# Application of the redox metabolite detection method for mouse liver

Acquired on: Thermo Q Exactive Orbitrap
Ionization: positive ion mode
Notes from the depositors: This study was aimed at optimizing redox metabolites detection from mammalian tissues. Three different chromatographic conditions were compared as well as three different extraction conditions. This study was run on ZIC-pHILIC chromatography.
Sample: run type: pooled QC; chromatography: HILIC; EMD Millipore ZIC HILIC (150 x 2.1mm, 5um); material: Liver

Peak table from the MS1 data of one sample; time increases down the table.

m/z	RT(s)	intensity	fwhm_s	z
120.089	1119	1.6e4	14	-
212.149	1119	1.3e4	15	-
492.404	1119	1.1e4	18	-
195.983	1120	2.8e4	32	-
418.893	1120	2.7e4	149	-
438.378	1120	2.3e4	54	-
211.952	1120	1.9e4	54	-
144.102	1120	1.8e4	15	-
157.029	1120	1.6e4	33	-
424.363	1120	1.4e4	14	-
237.169	1122	2.3e4	195	-
173.081	1122	2.0e4	24	-
526.431	1122	1.9e4	39	-
184.920	1122	1.9e4	17	-
112.076	1122	1.7e4	12	-
129.957	1122	1.6e4	23	-
312.900	1122	1.4e4	26	-
87.092	1122	1.3e4	11	-
178.956	1122	1.2e4	24	-
189.149	1123	2.1e4	23	-
179.990	1123	2.1e4	32	-
448.290	1123	1.7e4	42	-
219.971	1126	1.9e4	14	-
293.174	1126	1.8e4	27	-
314.147	1126	1.8e4	44	-
125.037	1126	1.8e4	53	-
139.050	1128	5.5e4	9	-
126.055	1128	4.9e4	11	-
403.305	1128	2.2e4	12	-
278.269	1128	2.2e4	130	-
197.176	1128	1.4e4	12	-
186.113	1128	1.3e4	11	-
212.164	1129	2.0e4	53	-
374.866	1129	2.0e4	45	-
144.043	1129	1.9e4	9	-
231.159	1129	1.8e4	14	-
284.295	1129	1.6e4	9	-
116.002	1129	1.5e4	33	-
210.112	1129	1.4e4	35	-
378.874	1131	4.3e4	101	-
